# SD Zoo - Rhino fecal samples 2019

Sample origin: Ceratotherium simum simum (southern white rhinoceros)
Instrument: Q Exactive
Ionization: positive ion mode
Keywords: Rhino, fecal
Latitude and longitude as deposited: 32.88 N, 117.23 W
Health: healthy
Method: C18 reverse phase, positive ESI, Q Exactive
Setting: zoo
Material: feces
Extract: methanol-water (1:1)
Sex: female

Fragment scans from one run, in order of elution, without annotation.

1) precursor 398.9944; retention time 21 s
180.9038 105
180.9747 125
198.9854 999
199.9859 94
216.9963 115
240.9957 399
241.9980 60
259.0069 184
301.0194 203

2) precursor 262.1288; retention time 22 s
84.0810 260
86.0967 510
101.0597 225
130.0867 215
164.9302 144
202.1076 174
216.1233 290
238.9391 166
244.1187 546
262.1319 999

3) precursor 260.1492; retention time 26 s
70.0656 231
84.0811 999
86.0967 636
112.0757 260
126.0914 229
130.0866 509
144.1023 843
228.0984 267
242.1402 252
260.1516 918

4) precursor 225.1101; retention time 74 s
56.9229 61
58.8945 52
100.0362 65
107.0856 70
159.1143 64
165.0559 108
167.1078 76
189.9267 82
225.1097 999

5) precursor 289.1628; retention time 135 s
81.9232 29
90.9768 266
98.9211 35
170.0968 87
215.1926 35
216.1025 187
220.9350 54
230.1409 36
272.0928 62
289.1624 999

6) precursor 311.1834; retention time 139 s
116.8536 64
201.0547 181
245.8547 62
264.0832 63
293.0832 80
311.1835 999

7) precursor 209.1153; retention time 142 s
110.0604 80
149.0592 141
149.0971 63
163.1125 75
164.1079 126
167.0583 65
167.0710 84
186.9658 75
192.1022 167
209.1149 999

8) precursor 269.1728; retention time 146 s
72.0807 56
100.0758 77
123.0417 77
152.9519 60
181.0844 97
223.1440 102
258.0473 67
269.1728 999

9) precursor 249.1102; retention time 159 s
67.9006 35
147.1815 40
204.8600 43
227.2800 42
231.0539 212
249.1099 999

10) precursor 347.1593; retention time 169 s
68.0240 77
166.0290 81
204.0634 394
223.0767 138
230.8988 81
265.0858 288
311.0935 542
335.2867 89
347.1584 999

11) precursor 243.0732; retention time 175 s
57.0342 46
159.0653 173
160.0688 298
161.0705 104
181.0473 369
182.0510 999
183.0524 370
243.0744 395

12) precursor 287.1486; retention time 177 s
198.8674 53
215.1255 256
287.1467 999

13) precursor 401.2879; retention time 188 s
200.8805 45
202.8742 50
303.1862 46
401.2878 999

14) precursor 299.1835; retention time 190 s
131.0491 53
159.0443 65
161.0598 45
225.0916 189
235.0756 83
253.0864 999
254.0899 99
257.0814 171
281.0814 212
299.1822 163

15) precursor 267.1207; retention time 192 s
107.0493 304
145.0651 80
147.0441 50
171.0329 47
221.0968 96
227.0594 448
245.0701 999
249.0921 81
263.0807 465
267.1208 580

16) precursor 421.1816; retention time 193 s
125.0963 43
233.0764 999
251.0880 77
383.1651 225
401.1761 134

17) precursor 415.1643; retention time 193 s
227.0593 274
245.0700 999
246.0732 51
263.0807 561
415.1642 293

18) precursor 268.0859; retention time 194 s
107.0493 102
171.0330 52
189.0442 55
209.0483 62
227.0594 444
245.0700 999
263.0808 480

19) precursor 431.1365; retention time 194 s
91.8673 42
123.0417 87
209.0789 97
243.0316 56
253.2790 51
258.9377 48
261.0167 75
261.0425 999
413.1267 126
431.1378 105

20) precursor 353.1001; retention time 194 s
84.0809 78
162.8981 21
196.0970 240
237.7962 28
285.7724 22
289.1914 36
307.1704 22
307.2025 67
310.7643 23
353.1004 999

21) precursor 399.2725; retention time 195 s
56.0026 36
70.0656 49
122.0539 42
123.0414 53
135.9400 47
168.1107 45
197.1152 68
225.1480 49
381.1909 52
399.2728 999

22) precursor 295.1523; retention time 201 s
123.0419 308
181.0834 175
221.0963 304
225.0907 225
249.0910 902
250.0941 128
253.0864 267
267.1020 999
277.0852 153
295.1509 859

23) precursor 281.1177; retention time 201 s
107.0491 257
133.0649 999
147.0443 116
161.0599 974
179.0703 298
223.1302 153
237.0903 76
239.1075 354
263.1068 112
281.1154 609

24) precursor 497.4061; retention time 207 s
72.0814 76
86.0967 204
94.0871 72
114.0914 185
119.9144 71
140.1435 125
199.1802 217
212.8526 72
295.1418 68
497.4068 999

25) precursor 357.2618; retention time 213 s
101.0601 75
155.0314 133
203.0710 108
205.0875 67
209.0790 154
252.9599 64
281.1265 425
325.1165 999
326.1187 116
357.2606 739

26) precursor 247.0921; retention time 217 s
69.0703 78
79.0543 70
119.0858 63
124.0872 160
131.0852 78
133.1016 74
159.1173 94
229.1231 84
237.1078 108
247.0923 999

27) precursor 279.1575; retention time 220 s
75.9790 65
91.8661 88
149.0240 88
221.1152 165
223.0257 77
260.2936 73
261.1463 205
262.2252 91
279.1572 999

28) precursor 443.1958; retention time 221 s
160.0968 56
241.0748 269
259.0857 999
260.0888 57
277.0963 767
302.1971 46
443.1960 323

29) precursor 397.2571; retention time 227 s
91.8649 96
103.9241 75
105.0701 83
123.0420 131
201.9155 73
209.0788 147
237.1103 94
258.1603 77
296.6806 77
397.2592 999

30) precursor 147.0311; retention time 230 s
91.0544 126
97.0078 42
119.0494 361
119.0860 45
122.0194 70
123.9646 86
124.0152 999
142.0258 136

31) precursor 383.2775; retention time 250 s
51.9498 31
90.8706 42
123.0417 51
133.1770 35
134.1316 34
208.1330 36
383.2798 999

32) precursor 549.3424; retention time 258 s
91.8663 43
137.0579 44
299.1758 385
300.1836 999
301.1876 90
424.2598 48
549.3411 259

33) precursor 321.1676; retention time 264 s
303.2321 107
321.1674 999

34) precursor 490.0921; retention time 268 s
87.0441 373
109.0940 217
187.9838 999
245.2821 231
274.2112 205
368.2594 502
386.2686 919
404.2769 426
415.9507 229
420.0436 231

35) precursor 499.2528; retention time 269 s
123.0417 170
204.0857 69
219.1982 72
221.0195 68
269.1060 292
271.8066 67
287.1163 991
288.1203 152
305.1271 999
306.1312 122

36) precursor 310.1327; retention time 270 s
213.0805 70
231.0917 51
239.0952 100
251.0949 87
257.1061 45
269.1062 508
287.1168 967
288.1198 56
305.1274 999
306.1309 52

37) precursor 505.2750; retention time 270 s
123.0417 47
253.1410 74
275.1231 999
386.2682 67
467.2588 50

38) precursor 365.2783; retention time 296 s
124.1249 31
126.0527 470
130.0612 31
135.8280 32
223.1985 30
240.2323 210
262.2149 328
307.2722 485
359.9709 36
365.2755 999

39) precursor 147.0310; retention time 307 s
122.0193 60
123.9646 127
124.0151 999
142.0257 136
147.0310 47

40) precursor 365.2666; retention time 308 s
60.9893 13
122.0644 15
261.7785 18
365.2674 999

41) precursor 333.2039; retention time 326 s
64.6352 47
70.9406 45
193.7026 67
333.2039 999

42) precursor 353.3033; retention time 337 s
60.9872 36
91.8670 68
123.0417 63
144.0704 46
162.0398 46
189.0804 44
210.7980 42
230.1406 50
288.2110 44
353.3030 999

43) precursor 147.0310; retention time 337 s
97.0078 44
122.0194 52
123.9646 164
124.0151 999
142.0257 118

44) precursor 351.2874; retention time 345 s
91.8677 35
123.0416 79
179.0683 40
237.1095 59
293.1363 83
316.3770 35
351.2876 999

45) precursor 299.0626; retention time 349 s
57.0704 133
67.0548 116
100.9792 112
150.1215 103
211.0951 128
282.2778 139
299.0627 999

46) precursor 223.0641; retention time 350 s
105.0446 234
107.0865 289
123.0809 290
163.0753 310
176.9816 325
200.9715 273
223.0641 999

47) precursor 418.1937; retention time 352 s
56.9654 106
170.9639 120
188.9741 129
295.1953 179
299.1899 353
313.2043 84
317.2002 188
359.1544 134
377.1672 796
395.1789 999

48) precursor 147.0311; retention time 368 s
64.9277 53
122.0195 65
123.9646 252
124.0151 999
142.0257 127
147.0311 45

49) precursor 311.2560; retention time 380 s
91.8656 80
123.0418 406
125.0208 89
137.0579 76
158.8651 66
179.0685 89
181.0834 116
237.1102 278
253.1417 64
311.2559 999

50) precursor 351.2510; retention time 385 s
51.8939 55
56.0344 57
91.8674 85
123.0419 134
177.0891 100
233.1153 93
239.2052 70
293.1364 251
294.1791 77
351.2500 999

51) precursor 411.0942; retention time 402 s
91.8656 57
92.8654 45
123.0417 98
147.8770 48
149.0963 99
164.0061 46
209.0782 68
237.1125 62
371.1603 80
411.0942 999

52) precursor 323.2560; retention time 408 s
63.0789 49
116.0337 47
123.0419 146
177.0889 93
193.8962 53
209.0793 106
235.1313 96
265.1057 135
323.2557 999

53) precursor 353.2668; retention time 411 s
123.0420 116
137.0574 82
181.0838 137
209.0782 93
223.0953 107
230.1412 74
237.1102 92
283.9642 73
295.1507 89
353.2672 999

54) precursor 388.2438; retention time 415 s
62.9823 542
111.0443 30
340.2225 102
358.2334 727
359.2377 92
372.1909 35
376.2496 35
388.2443 999

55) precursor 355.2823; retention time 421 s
85.0361 83
123.0416 126
355.2830 999

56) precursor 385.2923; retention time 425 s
83.0858 17
123.0417 81
137.0578 28
177.0880 24
197.0782 33
237.1101 51
290.7277 22
311.1468 28
324.3236 25
385.2929 999

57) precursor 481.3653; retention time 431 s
56.0599 55
123.0416 125
128.1587 66
239.9799 64
384.0007 71
481.3667 999

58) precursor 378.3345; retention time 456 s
50.9738 49
57.0608 45
67.0545 57
76.8955 56
91.8678 84
321.1307 63
366.3008 70
378.3355 999

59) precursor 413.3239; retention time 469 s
93.8565 47
107.8595 54
123.0419 93
209.0798 86
299.0727 55
301.1411 71
348.3139 45
401.1811 48
404.2234 45
413.3242 999

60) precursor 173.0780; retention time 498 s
149.9406 148
173.0792 999
